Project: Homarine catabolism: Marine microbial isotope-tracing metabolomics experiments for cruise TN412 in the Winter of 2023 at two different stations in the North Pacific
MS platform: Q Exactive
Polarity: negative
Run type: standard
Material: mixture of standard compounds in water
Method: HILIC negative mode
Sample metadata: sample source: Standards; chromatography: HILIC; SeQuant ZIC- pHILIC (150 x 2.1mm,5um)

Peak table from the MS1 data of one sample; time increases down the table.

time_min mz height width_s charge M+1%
1.37 179.057 5.1e4 18 - -
1.37 110.071 4.7e4 14 - -
1.37 147.055 4.1e4 13 - -
1.37 119.048 3.7e4 15 - -
1.39 262.145 4.4e4 10 - -
1.40 413.077 2.1e5 9 1 18
1.40 115.050 3.9e4 27 - -
1.40 115.039 3.8e4 8 - -
1.42 61.001 2.8e5 6 - -
1.42 74.993 1.1e5 8 - -
1.42 263.939 1.0e5 7 - -
1.42 218.105 4.9e4 8 - -
1.42 108.032 4.3e4 6 - -
1.42 435.059 3.8e4 6 - -
1.43 105.045 4.5e5 34 - -
1.43 118.040 3.7e5 17 - -
1.43 76.003 9.0e4 8 - -
1.43 201.078 5.7e4 55 - -
1.43 121.059 5.6e4 22 - -
1.43 187.073 4.4e4 21 - -
1.43 110.024 4.2e4 17 - -
1.43 154.061 4.1e4 13 - -
1.43 137.071 3.8e4 10 - -
1.43 205.073 3.8e4 8 - -
1.43 215.104 3.8e4 7 - -
1.43 229.084 3.7e4 9 - -
1.45 265.937 1.1e5 6 - -
1.45 323.063 5.0e4 6 - -
1.45 230.105 4.5e4 10 - -
1.45 61.043 4.0e4 8 - -
1.46 159.030 3.9e4 11 - -
1.48 98.966 4.0e4 25 - -
1.49 61.017 3.8e5 5 - -
1.49 333.192 3.4e5 8 1 15
1.49 147.030 5.0e4 36 - -
1.51 61.027 7.7e4 25 - -
1.52 214.081 8.8e4 10 - -
1.54 148.112 4.6e4 10 - -
1.54 82.048 4.4e4 33 - -
1.54 100.003 4.2e4 20 - -
1.55 171.138 6.9e4 20 - -
1.55 229.144 5.2e4 9 - -
1.55 546.826 4.0e4 6 - -
1.55 237.089 3.7e4 13 - -
1.57 119.035 5.0e4 17 - -
1.57 197.082 4.1e4 7 - -
1.58 115.003 4.0e4 16 - -
1.60 121.040 1.6e5 54 - -
1.60 109.051 6.9e4 24 - -
1.60 134.059 6.9e4 10 - -
1.60 125.071 6.3e4 21 - -
1.60 94.003 5.9e4 27 - -
1.60 169.051 5.7e4 45 - -
1.60 203.093 5.2e4 23 - -
1.60 211.073 5.0e4 11 - -
1.60 154.061 4.9e4 29 - -
1.60 137.054 4.1e4 11 - -
1.60 212.131 4.0e4 27 - -
1.60 137.071 3.7e4 4 - -
1.62 261.134 4.3e5 9 1 13
1.62 165.040 1.9e5 8 - -
1.62 317.124 9.8e4 9 - -
1.62 272.019 5.2e4 23 - -
1.62 176.082 5.1e4 47 - -
1.62 218.104 4.5e4 10 - -
1.63 175.097 1.0e5 8 - -
1.65 191.057 4.9e4 10 - -
1.66 213.089 6.8e4 6 - -
1.66 96.987 4.7e4 7 - -
1.71 161.081 3.0e5 8 - -
1.71 258.135 7.7e4 6 - -
1.71 61.037 7.4e4 20 - -
1.71 96.976 5.6e4 9 - -
1.72 61.115 2.1e5 28 - -
1.72 143.107 1.6e5 14 - -
1.72 80.916 1.4e5 15 - -
1.72 89.042 8.8e4 9 - -
1.72 129.055 5.0e4 33 - -
1.72 119.048 4.4e4 17 - -
1.74 303.034 2.8e5 8 - -
1.74 147.084 1.5e5 9 - -
1.74 303.109 1.0e5 9 - -
1.74 408.998 7.1e4 7 - -
1.74 343.027 7.1e4 8 - -
1.75 95.975 4.3e4 17 - -
1.75 146.024 3.6e4 16 - -
1.77 86.024 2.8e5 73 - -
1.77 219.013 5.2e4 9 - -
1.78 99.019 2.5e5 30 - -
1.78 217.108 1.5e5 7 - -
1.78 471.943 1.2e5 8 - -
1.78 151.062 8.3e4 62 - -
1.78 112.039 6.4e4 5 - -
1.78 172.070 3.8e4 19 - -
1.80 131.070 1.1e5 6 - -
1.80 177.091 6.5e4 9 - -
1.81 300.979 7.7e4 22 - -
1.81 293.176 5.9e4 22 - -
1.81 170.996 5.5e4 15 - -
1.81 96.976 5.1e4 16 - -
1.81 273.098 5.0e4 8 - -
1.81 221.154 4.6e4 11 - -
1.83 155.035 6.8e4 31 - -
1.83 197.118 6.5e4 5 - -
1.83 123.030 4.2e4 13 - -
1.84 80.964 4.5e5 5 - -
1.84 61.004 4.2e4 9 - -
1.84 184.967 3.9e4 6 - -
1.86 240.043 5.5e4 5 - -
1.86 151.039 4.9e4 24 - -
1.87 123.044 4.6e4 16 - -
1.89 129.091 1.1e5 10 - -
1.89 244.119 1.0e5 8 - -
1.89 157.086 5.1e4 6 - -
1.89 100.003 3.8e4 9 - -
1.90 110.035 4.3e5 42 - -
1.90 111.055 4.0e5 35 - -
1.90 95.024 3.8e5 49 - -
1.90 65.997 3.6e5 36 - -
1.90 96.056 3.2e5 30 - -
1.90 97.040 3.1e5 6 - -
1.90 138.066 3.0e5 6 - -
1.90 67.029 2.6e5 36 - -
1.90 108.019 2.5e5 6 - -
1.90 177.077 2.4e5 39 - -
1.90 121.040 2.3e5 46 - -
1.90 135.067 2.2e5 30 - -
1.90 69.008 2.0e5 45 - -
1.90 189.078 1.9e5 49 - -
1.90 162.078 1.7e5 36 - -
1.90 111.019 1.6e5 8 - -
1.90 202.073 1.5e5 30 - -
1.90 165.077 1.2e5 57 - -
1.90 158.071 1.1e5 30 - -
1.90 152.046 1.0e5 24 - -
1.90 148.062 1.0e5 47 - -
1.90 137.046 9.2e4 6 - -
1.90 112.050 8.8e4 11 - -
1.90 139.050 8.1e4 13 - -
1.90 117.019 8.1e4 5 - -
1.90 127.050 8.0e4 16 - -
1.90 115.050 7.3e4 9 - -
1.90 178.073 6.8e4 14 - -
1.90 93.045 6.7e4 13 - -
1.90 93.028 6.5e4 8 - -
1.90 151.050 6.2e4 20 - -
1.90 85.039 6.1e4 38 - -
1.90 87.008 5.9e4 17 - -
1.90 146.046 5.6e4 32 - -
1.90 110.024 5.5e4 34 - -
1.90 229.084 5.4e4 12 - -
1.90 141.066 4.6e4 5 - -
1.92 122.035 4.5e5 20 - -
1.92 130.040 4.5e5 9 - -
1.92 150.066 3.9e5 49 - -
1.92 107.024 2.9e5 49 - -
1.92 186.078 2.7e5 67 - -
1.92 108.056 2.4e5 38 - -
1.92 175.062 2.4e5 47 - -
1.92 190.073 1.5e5 6 - -
1.92 161.046 1.3e5 16 - -
1.92 160.051 1.3e5 6 - -
1.92 216.089 1.0e5 30 - -
1.92 61.036 8.9e4 27 - -
1.92 115.029 7.6e4 52 - -
1.92 146.054 6.5e4 6 - -
1.92 143.035 6.4e4 24 - -
1.92 196.062 6.3e4 41 - -
1.92 191.057 6.1e4 14 - -
1.94 61.001 1.9e5 5 - -
1.94 173.082 1.8e5 35 - -
1.94 201.113 1.7e5 7 - -
1.94 119.024 1.6e5 9 - -
1.94 173.046 1.1e5 9 - -
1.94 140.965 8.4e4 5 - -
1.94 117.045 8.2e4 8 - -
1.94 239.105 6.4e4 26 - -
1.94 112.039 5.5e4 9 - -
1.94 137.071 5.3e4 21 - -
1.94 152.082 5.3e4 8 - -
1.94 180.957 5.1e4 7 - -
1.94 176.046 5.0e4 16 - -
1.94 147.055 4.0e4 15 - -
1.94 96.019 3.9e4 5 - -
1.95 215.092 3.4e5 7 - -
1.95 217.071 3.1e5 6 - -
1.95 68.995 1.1e5 6 - -
1.95 114.935 6.1e4 12 - -
1.97 83.013 1.8e5 8 - -
1.97 347.886 4.4e4 11 - -
1.98 213.113 1.1e5 11 - -
1.98 112.998 5.1e4 23 - -
2.01 214.081 1.2e5 8 - -
2.01 95.975 5.8e4 5 - -
2.01 117.055 5.0e4 5 - -
2.01 159.030 4.7e4 18 - -
2.01 312.012 4.1e4 16 - -
2.01 99.925 4.0e4 12 - -
2.03 159.048 6.8e4 4 - -
2.03 148.112 3.8e4 9 - -
2.04 159.067 4.1e5 46 - -
2.04 116.024 2.0e5 40 - -
2.04 89.013 2.0e5 39 - -
2.04 104.024 1.4e5 17 - -
2.04 203.093 1.4e5 12 - -
2.04 94.040 1.3e5 13 - -
2.04 184.062 1.2e5 22 - -
2.04 231.087 1.2e5 8 - -
2.04 191.093 1.1e5 21 - -
2.04 135.030 1.0e5 23 - -
2.04 120.019 1.0e5 14 - -
2.04 210.078 9.5e4 23 - -
2.04 61.004 8.0e4 9 - -
2.04 176.057 6.5e4 33 - -
2.04 201.089 6.3e4 30 - -
2.04 230.105 5.9e4 31 - -
2.04 200.057 5.7e4 30 - -
2.04 193.072 5.5e4 40 - -
2.04 224.094 4.7e4 11 - -
2.06 175.097 4.1e5 7 - -
2.06 157.051 3.8e5 63 - -
2.06 90.009 2.9e5 45 - -
2.06 162.066 2.5e5 49 - -
2.06 144.056 2.2e5 74 - -
2.06 149.046 2.0e5 30 - -
2.06 198.078 1.8e5 40 - -
2.06 119.060 1.5e5 26 - -
2.06 149.027 1.5e5 8 - -
2.06 185.082 1.1e5 20 - -
2.06 123.066 1.1e5 30 - -
2.06 156.056 9.1e4 16 - -
2.06 92.032 8.9e4 33 - -
2.06 191.038 5.8e4 5 - -
2.06 211.073 5.7e4 15 - -
2.06 178.061 5.7e4 39 - -
2.06 187.073 5.7e4 16 - -
2.06 131.043 5.5e4 31 - -
2.06 189.089 3.8e4 12 - -
2.07 122.966 4.5e5 34 - -
2.07 80.916 1.6e5 8 - -
2.07 158.046 1.1e5 25 - -
2.07 275.114 9.1e4 5 - -
2.07 134.059 7.3e4 30 - -
2.07 227.105 6.4e4 16 - -
2.07 184.967 5.0e4 17 - -
2.09 287.077 3.2e5 7 - -
2.09 103.039 1.2e5 6 - -
2.09 146.035 1.2e5 30 - -
2.09 176.082 8.9e4 17 - -
2.09 153.018 8.1e4 5 - -
2.09 199.170 5.8e4 68 - -
2.09 506.832 4.7e4 19 - -
2.09 119.048 4.1e4 9 - -
2.09 102.027 3.9e4 13 - -
2.10 471.943 1.0e5 17 - -
2.10 174.066 8.9e4 29 - -
2.10 61.027 8.9e4 19 - -
2.10 95.060 8.0e4 23 - -
2.10 61.036 7.6e4 11 - -
2.10 179.057 6.4e4 34 - -
2.10 125.071 6.3e4 41 - -
2.10 237.089 6.0e4 22 - -
2.10 170.996 5.1e4 14 - -
2.10 242.104 4.6e4 15 - -
2.10 151.070 4.0e4 7 - -
2.12 191.071 2.8e5 6 - -
2.12 145.983 8.3e4 8 - -
2.12 211.912 6.3e4 25 - -
2.13 98.035 1.3e5 19 - -
2.13 154.086 1.0e5 21 - -
2.13 84.027 8.8e4 54 - -
2.13 114.935 6.5e4 11 - -
2.13 154.061 3.6e4 7 - -
2.15 115.075 2.7e5 9 - -
2.15 172.062 2.1e5 26 - -
2.15 191.057 5.7e4 7 - -
2.15 221.185 5.2e4 5 - -
2.15 148.070 3.6e4 6 - -
2.16 171.011 1.3e5 6 - -
2.16 174.078 1.2e5 25 - -
2.16 135.055 1.2e5 30 - -
2.16 169.051 6.6e4 9 - -
2.18 96.976 4.0e4 6 - -
2.19 146.071 2.2e5 32 - -
2.19 239.140 7.1e4 50 - -
2.19 143.035 6.0e4 8 - -
2.19 212.017 4.3e4 51 - -
2.19 148.112 4.0e4 7 - -
2.21 201.076 3.9e5 6 - -
2.21 200.094 9.9e4 32 - -
2.21 114.934 5.8e4 19 - -
2.23 74.990 4.4e5 5 - -
2.23 92.020 1.7e5 6 - -
2.23 93.018 1.6e5 4 - -
2.23 229.071 1.5e5 5 - -
2.23 100.010 1.5e5 4 - -
2.23 93.000 1.3e5 5 - -
2.23 79.029 9.4e4 72 - -
2.23 137.046 7.6e4 16 - -
2.23 109.051 6.8e4 25 - -
2.24 124.050 3.6e5 11 - -
2.24 271.082 1.6e5 6 - -
2.24 160.062 1.4e5 11 - -
2.24 110.043 1.1e5 8 - -
2.24 225.089 1.1e5 26 - -
2.24 137.035 1.1e5 21 - -
2.24 183.067 9.8e4 49 - -
2.24 142.040 9.4e4 41 - -
2.24 228.089 8.2e4 35 - -
2.24 117.019 6.8e4 20 - -
2.24 199.073 6.7e4 47 - -
2.24 119.035 6.2e4 32 - -
2.24 171.138 3.7e4 7 - -
2.26 83.013 3.8e5 5 - -
2.26 206.082 2.7e5 5 - -
2.26 78.918 1.4e5 6 - -
2.26 135.044 1.2e5 6 - -
2.26 164.046 6.4e4 15 - -
2.26 160.006 5.1e4 5 - -
2.27 71.013 3.8e5 5 - -
2.27 269.067 3.2e5 5 - -
2.27 115.039 1.6e5 4 - -
2.27 214.080 1.3e5 110 - -
2.27 322.039 8.9e4 4 - -
2.27 188.093 8.5e4 23 - -
2.27 148.011 6.7e4 5 - -
2.27 95.975 6.4e4 21 - -
2.27 128.034 6.1e4 9 - -
2.27 115.003 4.5e4 16 - -
2.27 172.070 4.5e4 12 - -
2.27 229.084 4.3e4 11 - -
2.29 187.061 3.7e5 5 - -
2.29 143.070 1.7e5 5 - -
2.29 103.039 1.3e5 5 - -
2.29 200.057 6.0e4 19 - -
2.29 123.956 4.9e4 5 - -
2.29 218.104 4.4e4 8 - -
2.30 117.055 1.0e5 5 - -
2.30 151.039 4.5e4 18 - -
2.32 76.003 9.4e4 21 - -
2.32 205.072 4.6e4 19 - -
2.33 171.067 3.9e5 73 - -
2.33 76.987 2.5e5 17 - -
2.33 93.008 2.1e5 39 - -
2.33 312.011 8.8e4 7 - -
2.33 73.016 8.4e4 32 - -
2.33 94.003 7.8e4 14 - -
2.33 110.024 6.3e4 19 - -
2.33 126.030 4.9e4 14 - -
2.33 179.057 4.9e4 18 - -
2.33 155.035 4.7e4 6 - -
2.33 112.998 4.4e4 9 - -
2.33 227.105 4.2e4 7 - -
2.33 226.974 3.9e4 9 - -
2.35 133.059 1.0e5 29 - -
2.35 189.089 3.7e4 5 - -
2.37 74.993 1.4e5 25 - -
2.37 187.073 4.4e4 7 - -
2.38 96.959 1.7e5 42 - -
2.38 239.105 4.1e4 13 - -
2.40 123.019 7.6e4 53 - -
2.40 72.992 5.2e4 21 - -
2.40 211.073 4.5e4 9 - -
2.40 167.053 4.4e4 14 - -
2.40 100.003 4.0e4 23 - -
2.40 119.043 3.7e4 8 - -
2.41 115.050 4.5e4 20 - -
2.41 473.283 4.2e4 13 - -
2.43 440.861 3.7e4 15 - -
2.44 112.050 7.4e4 24 - -
2.44 122.054 4.3e4 14 - -
2.46 61.017 3.1e5 6 - -
2.46 211.912 7.5e4 7 - -
2.46 93.045 6.4e4 24 - -
2.47 165.022 5.9e4 15 - -
2.47 157.011 3.9e4 9 - -
2.49 471.943 7.9e4 10 - -
2.49 212.235 5.5e4 10 - -
2.49 150.027 4.2e4 20 - -
2.50 124.001 4.7e4 20 - -
2.50 281.053 4.3e4 21 - -
2.50 108.044 4.0e4 8 - -
2.50 169.051 3.7e4 8 - -
2.50 238.127 3.5e4 6 - -
2.52 99.925 4.5e4 20 - -
2.53 61.037 5.0e4 12 - -
2.53 115.003 4.2e4 15 - -
2.55 188.057 8.7e4 7 - -
2.55 117.019 7.9e4 15 - -
2.55 176.057 6.0e4 14 - -
2.55 178.061 5.8e4 16 - -
2.55 85.039 3.7e4 6 - -
2.57 199.170 5.5e4 8 - -
2.57 95.975 4.6e4 18 - -
2.58 82.960 3.6e4 13 - -
2.60 87.007 5.4e4 84 - -
2.63 94.003 6.4e4 11 - -
2.63 473.283 4.1e4 18 - -
2.64 68.024 4.4e4 6 - -
2.64 116.034 3.7e4 7 - -
